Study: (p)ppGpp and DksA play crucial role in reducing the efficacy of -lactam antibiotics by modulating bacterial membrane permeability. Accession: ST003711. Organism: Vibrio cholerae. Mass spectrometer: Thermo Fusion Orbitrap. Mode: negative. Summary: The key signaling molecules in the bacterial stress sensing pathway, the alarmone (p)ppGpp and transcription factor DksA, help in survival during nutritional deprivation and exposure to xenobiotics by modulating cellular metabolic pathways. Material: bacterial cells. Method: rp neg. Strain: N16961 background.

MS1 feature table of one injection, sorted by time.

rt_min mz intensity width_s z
8.82 251.0114 9.3e3 32 -
8.82 212.9981 8.0e3 23 -
8.82 277.0115 8.0e3 41 -
8.85 383.0150 2.8e4 53 -
8.85 327.0049 1.9e4 27 -
8.85 365.0244 1.6e4 55 -
8.85 243.9563 1.6e4 128 -
8.85 285.0168 1.5e4 64 -
8.85 429.0367 1.5e4 44 -
8.85 224.9793 1.4e4 14 -
8.85 436.8772 1.2e4 98 -
8.85 487.0037 1.1e4 32 -
8.85 527.8718 1.0e4 76 -
8.85 335.0338 9.7e3 48 -
8.85 249.0157 9.5e3 34 -
8.88 223.0971 2.5e4 11 -
8.88 401.0418 2.4e4 44 -
8.88 269.0019 2.2e4 59 -
8.88 170.8708 1.6e4 286 -
8.88 353.0246 1.6e4 59 -
8.88 235.0000 1.4e4 69 -
8.88 352.9122 1.2e4 43 -
8.88 409.0306 1.2e4 27 -
8.88 446.9911 8.5e3 14 -
8.91 121.9439 3.1e4 254 -
8.91 164.9272 2.8e4 300 -
8.91 174.0019 1.9e4 135 -
8.91 255.9220 1.8e4 149 -
8.91 94.9249 1.2e4 99 -
8.91 269.0219 1.2e4 34 -
8.91 369.0193 1.2e4 32 -
8.91 396.9945 9.6e3 48 -
8.91 90.9953 9.1e3 37 -
8.94 433.0118 3.4e4 50 -
8.94 394.9763 2.7e4 9 -
8.94 343.0194 2.6e4 39 -
8.94 322.9773 2.5e4 28 -
8.94 317.0230 1.9e4 53 -
8.94 94.9948 1.7e4 61 -
8.94 296.8905 1.4e4 78 -
8.94 321.2107 1.2e4 27 -
8.94 311.9438 1.1e4 89 -
8.94 355.0037 1.1e4 7 -
8.94 329.0231 9.9e3 27 -
8.97 287.0125 3.5e4 39 -
8.97 362.9410 3.4e4 112 -
8.97 104.9537 3.4e4 229 -
8.97 463.1612 3.0e4 7 -
8.97 315.0075 3.0e4 59 -
8.97 374.9067 3.0e4 99 -
8.97 371.0150 2.7e4 55 -
8.97 166.0509 2.5e4 9 -
8.97 442.8941 2.4e4 98 -
8.97 447.0274 2.4e4 57 -
8.97 220.9844 2.3e4 39 -
8.97 463.0215 2.0e4 87 -
8.97 254.9863 1.9e4 39 -
8.97 227.0112 1.8e4 48 -
8.97 389.0253 1.4e4 25 -
8.97 397.0307 1.4e4 50 -
8.97 297.0170 1.2e4 41 -
8.97 383.0513 1.1e4 36 -
8.97 401.0254 1.1e4 21 -
8.97 289.0281 1.0e4 28 -
8.97 275.0123 1.0e4 27 -
8.97 509.0441 9.7e3 11 -
9.00 344.9963 3.4e4 36 -
9.00 274.9924 3.0e4 32 -
9.00 415.0213 2.8e4 52 -
9.00 469.9131 2.5e4 130 -
9.00 286.9924 2.5e4 41 -
9.00 349.0293 1.4e4 46 -
9.00 114.9897 1.1e4 101 -
9.03 283.0014 3.1e4 53 -
9.03 307.0185 2.7e4 28 -
9.03 240.9289 1.9e4 119 -
9.03 403.0212 1.6e4 34 -
9.03 359.9929 1.3e4 9 -
9.03 537.0006 1.0e4 12 -
9.06 436.9868 3.3e4 39 -
9.06 389.0055 3.2e4 61 -
9.06 335.0136 3.2e4 68 -
9.06 367.0198 2.7e4 62 -
9.06 404.9806 2.5e4 43 -
9.06 295.0019 1.8e4 28 -
9.06 316.9869 1.8e4 59 -
9.06 327.0073 1.3e4 11 -
9.06 578.8691 1.3e4 66 -
9.06 415.0574 1.1e4 21 -
9.09 294.9536 2.9e4 124 -
9.09 312.9913 2.6e4 45 -
9.09 319.0186 2.4e4 32 -
9.09 347.0136 1.8e4 61 -
9.09 375.0258 1.5e4 27 -
9.09 92.9278 1.3e4 87 -
9.09 402.9850 1.1e4 55 -
9.12 465.0179 3.6e4 53 -
9.12 162.9823 3.1e4 11 -
9.12 365.0041 2.8e4 68 -
9.12 292.9827 2.1e4 16 -
9.12 214.9937 2.1e4 11 -
9.12 433.0481 2.0e4 43 -
9.12 144.9233 1.9e4 73 -
9.12 293.0027 1.6e4 39 -
9.12 381.0356 1.4e4 36 -
9.12 321.0142 1.4e4 46 -
9.15 272.9968 3.2e4 50 -
9.15 258.9812 3.1e4 30 -
9.15 339.0050 2.5e4 37 -
9.15 399.0261 2.4e4 52 -
9.15 318.9985 2.0e4 32 -
9.15 403.0207 1.9e4 29 -
9.15 270.9812 1.6e4 32 -
9.15 313.0085 1.5e4 14 -
9.15 445.0318 1.2e4 59 -
9.15 461.0429 1.1e4 27 -
9.18 406.9957 3.2e4 61 -
9.18 445.0111 2.6e4 68 -
9.18 497.0241 2.5e4 61 -
9.18 157.0117 2.4e4 158 -
9.18 160.9760 1.6e4 257 -
9.18 170.9442 1.4e4 119 -
9.18 334.9774 1.1e4 50 -
9.18 101.9336 1.0e4 76 -
9.21 317.0028 3.1e4 55 -
9.21 398.9900 1.9e4 52 -
9.21 299.0124 1.6e4 36 -
9.24 296.9778 2.8e4 12 -
9.24 479.0336 1.9e4 41 -
9.24 427.0209 1.7e4 64 -
9.24 372.9744 1.6e4 23 -
9.24 339.0247 1.5e4 29 -
9.24 459.0275 1.4e4 25 -
9.24 91.0142 1.3e4 18 -
9.24 327.0081 1.3e4 9 -
9.24 488.0237 1.3e4 23 -
9.24 527.0346 1.2e4 36 -
9.27 439.0012 2.9e4 64 -
9.27 357.0153 2.6e4 30 -
9.27 429.0166 2.5e4 59 -
9.27 431.0323 2.4e4 46 -
9.27 450.2628 2.3e4 7 -
9.27 480.9927 2.2e4 73 -
9.27 345.0149 1.6e4 23 -
9.27 178.9937 1.4e4 9 -
9.27 304.9827 1.4e4 18 -
9.27 330.9825 1.3e4 28 -
9.27 413.0419 1.3e4 25 -
9.27 327.0242 1.1e4 16 -
9.27 460.9869 9.8e3 14 -
9.30 310.9933 1.9e4 29 -
9.30 383.0146 1.7e4 12 -
9.30 465.0542 1.5e4 32 -
9.30 308.9780 1.4e4 11 -
9.30 416.9808 1.4e4 45 -
9.32 421.0111 2.8e4 69 -
9.32 290.9874 2.7e4 50 -
9.32 377.0039 2.6e4 45 -
9.32 483.0448 2.4e4 46 -
9.32 529.0299 2.4e4 52 -
9.32 381.0152 2.1e4 34 -
9.32 349.0090 1.7e4 39 -
9.32 359.0130 1.7e4 36 -
9.32 425.0231 1.7e4 34 -
9.32 379.0197 1.6e4 48 -
9.32 454.9776 1.6e4 27 -
9.32 385.0308 1.6e4 48 -
9.32 538.0199 1.2e4 7 -
9.35 420.9918 3.6e4 50 -
9.35 449.0230 3.6e4 52 -
9.35 533.0417 3.3e4 45 -
9.35 411.0068 3.3e4 46 -
9.35 356.9957 3.2e4 32 -
9.35 397.0103 3.1e4 52 -
9.35 363.0055 3.0e4 29 -
9.35 443.0131 2.9e4 45 -
9.35 400.9855 2.9e4 43 -
9.35 393.0162 2.8e4 45 -
9.35 481.0291 2.7e4 52 -
9.35 485.0239 2.5e4 55 -
9.35 409.0105 2.2e4 41 -
9.35 401.0051 2.2e4 20 -
9.35 515.0511 2.1e4 41 -
9.35 595.0216 1.9e4 71 -
9.35 366.9838 1.9e4 59 -
9.35 467.0333 1.8e4 39 -
9.35 461.0229 1.8e4 43 -
9.35 511.0396 1.7e4 39 -
9.35 577.0312 1.7e4 75 -
9.35 369.0153 1.6e4 27 -
9.35 391.0201 1.5e4 20 -
9.35 561.0014 1.2e4 7 -
9.35 491.0337 1.1e4 18 -
9.38 366.9996 3.0e4 37 -
9.38 392.9807 2.5e4 29 -
9.38 453.0175 2.5e4 52 -
9.38 424.9860 2.4e4 52 -
9.38 411.0260 1.9e4 45 -
9.38 463.0384 1.6e4 41 -
9.38 298.9762 1.6e4 9 -
